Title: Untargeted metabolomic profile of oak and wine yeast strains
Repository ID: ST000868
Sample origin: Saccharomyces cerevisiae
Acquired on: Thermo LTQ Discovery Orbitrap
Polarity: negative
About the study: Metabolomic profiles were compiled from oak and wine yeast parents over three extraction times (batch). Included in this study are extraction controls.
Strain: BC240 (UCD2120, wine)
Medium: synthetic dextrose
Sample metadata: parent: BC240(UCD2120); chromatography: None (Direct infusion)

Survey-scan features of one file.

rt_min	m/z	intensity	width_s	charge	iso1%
0.18	356.991	5.3e4	6	-	-
0.18	164.243	3.9e4	6	-	-
0.18	297.049	3.6e4	6	-	-
0.18	164.271	3.3e4	4	-	-
0.19	656.831	2.8e5	2	-	-
0.19	85.030	1.5e5	13	-	-
0.19	223.029	1.1e5	8	-	-
0.19	206.938	9.2e4	10	-	-
0.19	118.981	7.7e4	12	-	-
0.19	164.233	7.0e4	11	-	-
0.19	233.884	5.1e4	6	-	-
0.19	218.915	3.6e4	9	-	-
0.20	194.938	8.5e5	7	-	-
0.20	656.609	3.2e5	4	-	-
0.20	656.641	3.1e5	7	-	-
0.20	71.014	2.5e5	13	-	-
0.20	234.879	1.7e5	7	-	-
0.20	404.045	1.5e5	9	-	-
0.20	164.203	1.2e5	2	-	-
0.20	657.009	1.0e5	3	-	-
0.20	164.235	5.3e4	4	-	-
0.20	131.036	5.3e4	13	-	-
0.20	196.933	5.1e4	6	-	-
0.20	699.404	4.5e4	4	-	-
0.20	326.542	4.2e4	4	-	-
0.20	388.157	4.0e4	9	-	-
0.21	164.124	1.2e5	3	-	-
0.21	406.765	7.5e4	6	-	-
0.21	191.021	6.2e4	6	-	-
0.21	164.084	6.1e4	5	-	-
0.21	171.007	3.6e4	11	-	-
0.21	278.028	3.0e4	4	-	-
0.21	72.904	3.0e4	4	-	-
0.22	656.252	4.1e5	3	-	-
0.22	656.402	3.8e5	6	-	-
0.22	656.178	2.1e5	4	-	-
0.22	434.931	1.5e5	5	-	-
0.22	272.057	1.3e5	4	-	-
0.22	656.974	1.2e5	6	-	-
0.22	224.949	1.1e5	12	-	-
0.22	164.080	9.4e4	3	-	-
0.22	87.009	8.3e4	15	-	-
0.22	164.065	7.5e4	3	-	-
0.22	164.128	7.2e4	4	-	-
0.22	72.939	6.9e4	4	-	-
0.22	319.926	5.8e4	7	-	-
0.22	72.909	5.7e4	5	-	-
0.22	115.041	5.4e4	14	-	-
0.22	154.999	5.2e4	2	-	-
0.22	164.053	5.2e4	4	-	-
0.22	72.908	4.0e4	13	-	-
0.22	164.036	3.9e4	5	-	-
0.22	234.914	3.3e4	3	-	-
0.22	79.951	2.3e4	3	-	-
0.22	379.070	5.9e5	3	1	12
0.22	111.010	5.7e5	5	-	-
0.22	393.086	2.8e5	4	1	21
0.22	232.894	2.3e5	11	-	-
0.22	656.289	2.3e5	4	-	-
0.22	450.904	1.5e5	8	-	-
0.22	125.025	1.4e5	5	-	-
0.22	285.010	1.2e5	5	-	-
0.22	775.467	9.5e4	3	-	-
0.22	164.057	8.6e4	5	-	-
0.22	392.090	8.0e4	4	-	-
0.22	108.997	7.2e4	9	-	-
0.22	187.026	6.7e4	3	-	-
0.22	72.933	6.5e4	8	-	-
0.22	229.013	5.9e4	11	-	-
0.22	129.020	5.8e4	4	-	-
0.22	72.917	4.3e4	5	-	-
0.22	310.013	4.1e4	4	-	-
0.22	362.998	2.5e4	3	-	-
0.23	134.917	1.9e5	11	-	-
0.23	314.981	1.6e5	12	-	-
0.23	378.074	1.1e5	4	-	-
0.23	164.171	1.0e5	4	-	-
0.23	254.959	9.0e4	11	-	-
0.23	495.044	7.7e4	6	-	-
0.23	195.707	6.9e4	5	-	-
0.23	173.010	6.0e4	4	-	-
0.23	232.903	5.8e4	11	-	-
0.23	326.523	4.4e4	3	-	-
0.23	272.838	3.7e4	5	-	-
0.23	284.014	3.4e4	2	-	-
0.24	277.025	6.0e5	4	-	-
0.24	656.312	3.9e5	3	-	-
0.24	306.078	2.9e5	12	-	-
0.24	270.840	2.2e5	8	-	-
0.24	321.065	1.3e5	3	-	-
0.24	164.072	1.1e5	2	-	-
0.24	164.111	1.0e5	6	-	-
0.24	376.946	1.0e5	10	-	-
0.24	164.088	1.0e5	5	-	-
0.24	174.948	7.0e4	7	-	-
0.24	72.930	5.9e4	4	-	-
0.24	194.947	5.5e4	6	-	-
0.24	72.911	5.3e4	2	-	-
0.24	164.039	5.0e4	3	-	-
0.24	439.275	4.6e4	14	-	-
0.24	72.914	4.2e4	3	-	-
0.24	164.009	3.4e4	6	-	-
0.24	164.029	3.1e4	3	-	-
0.24	164.001	3.1e4	2	-	-
0.25	146.047	1.0e6	6	1	4
0.25	277.034	3.8e5	5	-	-
0.25	656.584	3.1e5	4	-	-
0.25	656.427	3.0e5	5	-	-
0.25	656.513	2.8e5	4	-	-
0.25	174.089	2.1e5	9	-	-
0.25	128.036	2.1e5	14	-	-
0.25	132.031	2.1e5	5	-	-
0.25	164.091	1.2e5	3	-	-
0.25	228.920	7.9e4	6	-	-
0.25	335.080	7.0e4	4	-	-
0.25	354.153	6.1e4	5	-	-
0.25	363.112	5.6e4	4	-	-
0.25	374.825	4.1e4	3	-	-
0.25	139.008	3.8e4	4	-	-
0.25	72.888	2.2e4	3	-	-
0.26	184.003	2.0e5	9	-	-
0.26	656.145	1.3e5	2	-	-
0.26	292.822	1.3e5	6	-	-
0.26	164.139	1.0e5	3	-	-
0.26	656.083	9.3e4	3	-	-
0.26	164.107	8.8e4	7	-	-
0.26	555.156	8.2e4	2	-	-
0.26	72.926	7.5e4	5	-	-
0.26	164.100	7.3e4	7	-	-
0.26	205.053	7.1e4	5	-	-
0.26	72.931	6.4e4	4	-	-
0.26	306.089	6.3e4	5	-	-
0.26	485.709	4.9e4	3	-	-
0.26	428.746	4.9e4	3	-	-
0.26	554.160	4.4e4	2	-	-
0.26	699.419	3.4e4	3	-	-
0.26	173.094	3.2e4	4	-	-
0.26	303.962	2.6e4	5	-	-
0.26	96.961	4.9e6	2	-	-
0.26	367.107	2.8e6	4	1	10
0.26	366.110	5.7e5	4	-	-
0.26	131.083	3.6e5	18	-	-
0.26	113.025	3.4e5	15	-	-
0.26	247.064	2.4e5	4	-	-
0.26	164.144	1.3e5	4	-	-
0.26	168.992	1.2e5	9	-	-
0.26	164.094	1.0e5	3	-	-
0.26	187.043	9.3e4	5	-	-
0.26	246.068	8.2e4	3	-	-
0.26	72.934	8.1e4	2	-	-
0.26	72.959	8.1e4	3	-	-
0.26	277.075	7.7e4	3	-	-
0.26	164.120	7.2e4	4	-	-
0.26	326.110	7.0e4	4	-	-
0.26	127.052	5.9e4	15	-	-
0.26	472.886	5.1e4	6	-	-
0.26	244.894	4.8e4	7	-	-
0.26	361.008	2.9e4	2	-	-
0.27	145.063	6.5e5	10	1	5
0.27	307.086	1.8e5	4	-	-
0.27	325.126	1.2e5	5	-	-
0.27	143.036	1.2e5	12	-	-
0.27	283.031	6.6e4	9	-	-
0.27	157.032	5.5e4	3	-	-
0.27	303.952	5.2e4	8	-	-
0.27	167.045	3.5e4	6	-	-
0.27	216.929	2.8e4	6	-	-
0.28	179.057	6.6e5	7	1	7
0.28	656.899	3.9e5	2	-	-
0.28	359.121	3.5e5	6	1	15
0.28	119.036	1.3e5	13	-	-
0.28	168.029	1.2e5	7	-	-
0.28	72.987	8.8e4	3	-	-
0.28	164.188	8.5e4	4	-	-
0.28	72.974	8.0e4	6	-	-
0.28	344.034	6.9e4	9	-	-
0.28	336.962	6.0e4	8	-	-
0.28	308.796	5.2e4	10	-	-
0.28	328.060	4.9e4	7	-	-
0.28	72.991	4.8e4	3	-	-
0.28	302.968	4.0e4	4	-	-
0.29	657.040	4.2e5	2	-	-
0.29	656.822	3.2e5	3	-	-
0.29	657.115	2.6e5	2	-	-
0.29	657.274	1.1e5	3	-	-
0.29	164.267	8.7e4	3	-	-
0.29	156.992	7.5e4	6	-	-
0.29	73.005	7.3e4	2	-	-
0.29	164.223	7.2e4	3	-	-
0.29	73.021	6.0e4	2	-	-
0.29	183.019	6.0e4	6	-	-
0.29	73.009	5.7e4	3	-	-
0.29	195.704	5.6e4	5	-	-
0.29	72.977	5.2e4	15	-	-
0.29	164.298	5.0e4	3	-	-
0.29	268.861	4.6e4	9	-	-
0.29	73.010	4.5e4	3	-	-
0.29	679.334	4.4e4	5	-	-
0.29	118.052	4.2e4	14	-	-
0.29	216.125	4.1e4	6	-	-
